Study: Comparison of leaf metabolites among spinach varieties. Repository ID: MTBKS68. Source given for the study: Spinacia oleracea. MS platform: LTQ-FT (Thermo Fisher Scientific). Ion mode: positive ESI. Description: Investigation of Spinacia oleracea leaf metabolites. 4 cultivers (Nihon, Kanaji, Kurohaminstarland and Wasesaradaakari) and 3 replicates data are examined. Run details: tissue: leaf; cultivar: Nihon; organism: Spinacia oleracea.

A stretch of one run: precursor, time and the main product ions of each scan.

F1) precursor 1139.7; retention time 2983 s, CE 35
strong (>30%): 1081.5 1121.6
medium (5-30%): 1010.5
weak (<5%): 1053.6

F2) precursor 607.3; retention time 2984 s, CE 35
strong (>30%): 395.2
medium (5-30%): 363.3 396.2

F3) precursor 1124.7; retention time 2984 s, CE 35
strong (>30%): 1066.7
medium (5-30%): 1106.6 1066.0 995.6 1038.5 1096.7

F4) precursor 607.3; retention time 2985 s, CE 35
strong (>30%): 395.2
medium (5-30%): 363.2 396.4

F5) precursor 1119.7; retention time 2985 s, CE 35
strong (>30%): 1091.5 1075.8 985.6 829.5 1092.8
medium (5-30%): 1008.4 1089.4 965.8 768.6 767.9 980.7 1006.5 920.4 1102.5

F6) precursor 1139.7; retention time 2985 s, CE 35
strong (>30%): 1081.6 1121.6
weak (<5%): 1010.5

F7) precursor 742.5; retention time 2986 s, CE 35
strong (>30%): 601.4

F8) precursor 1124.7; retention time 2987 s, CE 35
strong (>30%): 1066.5
medium (5-30%): 1106.6 995.5
weak (<5%): 1096.6

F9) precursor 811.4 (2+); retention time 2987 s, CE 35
strong (>30%): 736.9 680.2
medium (5-30%): 788.5 1165.5 681.0 722.7 666.2 793.8 1164.5 1222.6 1066.5 1166.5
weak (<5%): 1221.6 727.8

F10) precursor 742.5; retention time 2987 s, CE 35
strong (>30%): 601.4

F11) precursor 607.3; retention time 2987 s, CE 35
strong (>30%): 395.2
medium (5-30%): 363.2 396.2

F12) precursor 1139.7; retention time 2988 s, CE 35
strong (>30%): 1081.6 1121.6
weak (<5%): 1010.6

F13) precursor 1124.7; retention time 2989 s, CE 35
strong (>30%): 1066.6 1065.8
medium (5-30%): 1106.6 995.7 1105.6
weak (<5%): 1096.6 1038.6

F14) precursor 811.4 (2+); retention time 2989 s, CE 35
strong (>30%): 736.8 680.2 737.5
medium (5-30%): 788.5 1165.6 722.8 681.0 666.4 1164.7 1222.5 793.7 1066.5 727.8 1065.5

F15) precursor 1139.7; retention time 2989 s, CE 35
strong (>30%): 1081.5 1121.6
medium (5-30%): 1010.5

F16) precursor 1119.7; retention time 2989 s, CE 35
strong (>30%): 1091.7 948.6 1008.6 830.0 1007.4
medium (5-30%): 962.7 964.1 916.5 537.3 736.5 1013.8 1092.9 1005.5 765.7

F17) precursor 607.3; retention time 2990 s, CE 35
strong (>30%): 395.2
medium (5-30%): 363.2 396.4

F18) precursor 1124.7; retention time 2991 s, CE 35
strong (>30%): 1066.6
medium (5-30%): 1106.6 1065.7 995.7 1038.6

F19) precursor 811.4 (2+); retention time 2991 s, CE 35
strong (>30%): 736.9 680.2
medium (5-30%): 680.9 788.5 1165.5 666.5 722.8 794.0 1164.5 1066.5 1222.6 793.2 1166.6

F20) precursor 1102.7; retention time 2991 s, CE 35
strong (>30%): 666.3 665.2 1084.6 648.4 1044.4
medium (5-30%): 486.2 647.3 485.2 892.3 1043.7 608.4 1074.6 607.5 487.1

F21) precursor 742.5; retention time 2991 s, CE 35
strong (>30%): 601.4

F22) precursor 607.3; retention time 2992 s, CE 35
strong (>30%): 395.2
medium (5-30%): 363.2 396.3

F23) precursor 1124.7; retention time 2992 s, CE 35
strong (>30%): 1066.6
medium (5-30%): 1106.6 1065.8 995.6 1038.6

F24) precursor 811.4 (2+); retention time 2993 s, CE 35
strong (>30%): 736.7 680.1
medium (5-30%): 737.4 1165.5 722.7 788.2 666.2 680.9 1164.5 793.7 1222.5 788.9 1066.5 1166.5

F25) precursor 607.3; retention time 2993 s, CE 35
strong (>30%): 395.2
medium (5-30%): 363.2 396.2

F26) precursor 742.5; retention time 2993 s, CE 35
strong (>30%): 601.4

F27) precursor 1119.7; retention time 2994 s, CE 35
strong (>30%): 1091.6 1101.9 1061.5 588.5 1009.5 749.7 1008.6 1075.8 1089.8 962.7 817.6 866.4
medium (5-30%): 1047.5 650.7

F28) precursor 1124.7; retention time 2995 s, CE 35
strong (>30%): 1065.6 1066.6
medium (5-30%): 1106.6 1105.6 994.6 995.7
weak (<5%): 1037.6

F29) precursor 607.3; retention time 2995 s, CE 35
strong (>30%): 395.2
medium (5-30%): 363.2
weak (<5%): 396.3

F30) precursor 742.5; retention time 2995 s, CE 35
strong (>30%): 601.5

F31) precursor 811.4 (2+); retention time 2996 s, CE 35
strong (>30%): 736.8 680.2
medium (5-30%): 737.5 681.0 788.3 1165.6 722.8 793.6 1164.7 1222.5 666.1 789.0 1166.6 1066.6

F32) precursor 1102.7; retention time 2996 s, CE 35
strong (>30%): 666.4 665.3 1084.5
medium (5-30%): 1044.5 647.3 1043.9 648.4 486.4 485.4 892.5 504.3 607.4 971.6 608.3

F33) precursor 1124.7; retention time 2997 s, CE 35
strong (>30%): 1066.7 1065.9
medium (5-30%): 1106.7 1105.8 995.7
weak (<5%): 1038.7 1096.6

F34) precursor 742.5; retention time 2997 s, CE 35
strong (>30%): 601.4

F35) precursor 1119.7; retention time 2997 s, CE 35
strong (>30%): 1091.7 830.0 545.3 1008.9 899.3 1091.1 962.3 863.4 837.4
medium (5-30%): 707.3 1034.4 681.6 864.7 1033.6

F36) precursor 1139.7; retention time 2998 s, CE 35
strong (>30%): 1081.6 1121.6
weak (<5%): 1010.5

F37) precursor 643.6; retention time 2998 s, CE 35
strong (>30%): 625.2 431.3
medium (5-30%): 432.2 626.2 478.4 488.5 451.3 370.8 445.3 511.5 597.4 607.3 584.2 195.2

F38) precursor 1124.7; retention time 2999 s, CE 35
strong (>30%): 1066.6
medium (5-30%): 1106.6 1066.0 995.6
weak (<5%): 1096.6

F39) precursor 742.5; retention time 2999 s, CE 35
strong (>30%): 601.4

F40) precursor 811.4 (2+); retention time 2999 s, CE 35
strong (>30%): 736.9 680.2
medium (5-30%): 722.8 788.5 681.1 1165.4 666.2 728.5 793.2 1222.6 1164.5 794.0
weak (<5%): 1066.5

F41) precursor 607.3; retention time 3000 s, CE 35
strong (>30%): 395.2
medium (5-30%): 363.2 396.2

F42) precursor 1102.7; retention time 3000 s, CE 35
strong (>30%): 666.3 1084.5 665.2 648.3
medium (5-30%): 647.3 892.5 1044.4 485.2 1043.7 486.3 971.5 1074.3 607.3 608.3

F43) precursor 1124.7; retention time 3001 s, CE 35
strong (>30%): 1066.6 1065.8
medium (5-30%): 1106.6 995.6
weak (<5%): 1096.6 1105.6

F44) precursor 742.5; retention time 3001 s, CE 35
strong (>30%): 601.4

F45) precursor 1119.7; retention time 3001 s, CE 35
strong (>30%): 1091.6 1075.7 1008.8 622.1
medium (5-30%): 1092.7 910.9 1061.7 1020.3 829.6 848.8 602.4 1033.4 391.0 1089.3

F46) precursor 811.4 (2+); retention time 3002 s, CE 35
strong (>30%): 736.7 680.2
medium (5-30%): 737.4 788.5 681.0 1165.5 666.2 722.8 793.7 1164.5 1222.4 1066.4 1166.5 723.5

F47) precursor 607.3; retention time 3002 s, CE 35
strong (>30%): 395.2
medium (5-30%): 363.2 396.2

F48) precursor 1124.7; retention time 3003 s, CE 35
strong (>30%): 1066.5
medium (5-30%): 1106.6 995.7

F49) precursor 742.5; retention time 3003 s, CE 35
strong (>30%): 601.4

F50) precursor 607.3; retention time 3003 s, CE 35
strong (>30%): 395.2
medium (5-30%): 363.2 396.2

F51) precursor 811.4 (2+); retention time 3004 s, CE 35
strong (>30%): 736.9 680.2
medium (5-30%): 1165.5 788.5 680.9 666.2 723.0 1222.6 793.2 1164.5 1066.4 1166.6 728.1 666.9

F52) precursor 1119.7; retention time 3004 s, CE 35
strong (>30%): 1091.9 1075.7 829.4 962.5 877.5 1008.6 910.2
medium (5-30%): 1101.6 723.2 780.6 800.4 1098.7 970.1 913.9

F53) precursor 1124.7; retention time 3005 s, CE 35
strong (>30%): 1066.5
medium (5-30%): 1106.6 995.6

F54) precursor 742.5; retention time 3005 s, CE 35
strong (>30%): 601.5

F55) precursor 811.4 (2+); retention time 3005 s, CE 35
strong (>30%): 736.8 680.2 737.5
medium (5-30%): 1165.5 722.8 666.4 681.0 788.4 793.6 1164.6 1066.5 789.2 1222.6 1166.6

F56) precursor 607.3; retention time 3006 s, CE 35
strong (>30%): 395.2
medium (5-30%): 363.2 396.2

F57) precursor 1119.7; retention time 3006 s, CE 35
strong (>30%): 1091.7 907.8 1092.7 798.1 1006.8 768.4 1075.7 609.6 602.3 1062.6 958.6 1061.8 722.7 672.5

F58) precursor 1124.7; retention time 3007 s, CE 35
strong (>30%): 1066.6
medium (5-30%): 1065.7 1106.6 995.6 1105.7

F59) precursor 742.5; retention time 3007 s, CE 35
strong (>30%): 601.4

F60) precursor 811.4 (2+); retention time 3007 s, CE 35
strong (>30%): 737.0 680.2
medium (5-30%): 788.3 1165.5 666.3 681.0 793.5 722.7 1166.6 1164.5 736.3 1222.6 789.1 1065.5

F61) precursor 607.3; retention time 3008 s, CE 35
strong (>30%): 395.2
medium (5-30%): 363.2 396.3

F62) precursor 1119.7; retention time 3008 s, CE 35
strong (>30%): 1091.5 1075.8 1089.6
medium (5-30%): 1009.5 624.3 1092.6 853.7 647.4 962.5 1008.4 936.1 1007.1 985.6 948.4

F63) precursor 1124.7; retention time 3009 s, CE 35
strong (>30%): 1066.6
medium (5-30%): 1106.6 995.7

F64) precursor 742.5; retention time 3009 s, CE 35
strong (>30%): 601.4

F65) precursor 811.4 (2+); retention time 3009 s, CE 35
strong (>30%): 736.7 680.2
medium (5-30%): 737.4 788.5 1165.5 681.0 666.2 722.7 793.6 1066.5 1164.6 1222.6 1166.5 1221.6

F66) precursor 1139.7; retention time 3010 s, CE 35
strong (>30%): 1081.6 1121.6

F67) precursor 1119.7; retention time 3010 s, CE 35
strong (>30%): 1091.5 1075.7 1008.6 1092.3 877.5
medium (5-30%): 1061.7 895.6 1089.5 763.2 740.5 1059.7 890.5 432.3 1088.0

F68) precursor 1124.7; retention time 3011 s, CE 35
strong (>30%): 1066.6
medium (5-30%): 1106.6 1065.7 995.7

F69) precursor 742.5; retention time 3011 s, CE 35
strong (>30%): 601.5

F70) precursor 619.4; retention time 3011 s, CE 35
strong (>30%): 601.3 539.3 527.4 407.3 587.1 583.4 600.7 221.1 559.3
medium (5-30%): 353.2 352.2 347.2 408.3 393.3

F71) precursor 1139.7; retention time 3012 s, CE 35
strong (>30%): 1081.6 1121.6
weak (<5%): 1010.5

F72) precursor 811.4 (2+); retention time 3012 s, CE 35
strong (>30%): 736.9 680.2
medium (5-30%): 788.5 680.9 666.2 1165.5 722.9 1222.6 1066.5 793.4
weak (<5%): 1166.6 723.5 1164.5 1065.4

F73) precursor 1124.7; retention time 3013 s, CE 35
strong (>30%): 1066.6
medium (5-30%): 1106.6 1065.9 995.6
weak (<5%): 1096.6

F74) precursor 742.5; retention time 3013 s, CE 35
strong (>30%): 601.4

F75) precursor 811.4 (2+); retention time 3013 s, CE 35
strong (>30%): 736.9 680.2
medium (5-30%): 1165.6 788.3 666.6 793.6 680.9 722.8 1164.7 1222.6 789.0 728.0 1166.6 1066.6

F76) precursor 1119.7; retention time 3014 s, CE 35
strong (>30%): 877.0 1061.0 948.6 930.7 990.6 1091.1 1091.9 654.4 763.5 962.7 877.7 1024.5 976.4 1008.0

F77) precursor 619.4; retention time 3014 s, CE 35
strong (>30%): 601.3 587.3 407.3 539.4 559.1 527.4 347.2
medium (5-30%): 583.4 408.2 221.3 353.3 352.3 526.8 375.4

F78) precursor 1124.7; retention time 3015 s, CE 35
strong (>30%): 1066.6
medium (5-30%): 1106.6 1065.9 995.6 1096.6

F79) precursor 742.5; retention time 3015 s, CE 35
strong (>30%): 601.4

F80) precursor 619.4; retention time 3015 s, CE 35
strong (>30%): 407.2 601.5 559.0 587.3 347.1 583.3 539.2 588.2 527.4 353.3 526.4
medium (5-30%): 352.3 600.7 590.4

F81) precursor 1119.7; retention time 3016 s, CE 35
strong (>30%): 1091.7 877.6 1061.4 1076.0
medium (5-30%): 1008.7 880.6 1101.7 590.8 1089.5 948.6 652.7 727.7 963.5 906.7

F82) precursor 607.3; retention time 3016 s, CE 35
strong (>30%): 395.2
medium (5-30%): 363.2 396.2

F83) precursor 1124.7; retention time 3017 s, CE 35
strong (>30%): 1066.5
medium (5-30%): 1106.6 995.6

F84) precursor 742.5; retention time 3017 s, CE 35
strong (>30%): 601.4

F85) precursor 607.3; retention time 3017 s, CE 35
strong (>30%): 395.2
medium (5-30%): 363.2 396.3

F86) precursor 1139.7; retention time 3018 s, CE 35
strong (>30%): 1081.6 1121.6
weak (<5%): 1010.6

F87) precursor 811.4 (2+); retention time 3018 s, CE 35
strong (>30%): 736.7 680.2
medium (5-30%): 737.5 788.6 1165.5 681.0 723.0 666.5 1164.5 793.9 1222.5 787.9 1065.4 793.1

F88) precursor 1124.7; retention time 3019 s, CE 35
strong (>30%): 1066.6
medium (5-30%): 1106.6 1065.8 995.7

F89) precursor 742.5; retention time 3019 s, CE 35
strong (>30%): 601.4

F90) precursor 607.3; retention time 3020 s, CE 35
strong (>30%): 395.2
medium (5-30%): 363.3 396.2

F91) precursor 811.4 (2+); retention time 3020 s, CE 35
strong (>30%): 737.0 680.2
medium (5-30%): 736.3 722.8 1165.6 666.3 681.0 788.3 789.0 1222.5 1066.4 1164.5 793.6 723.5
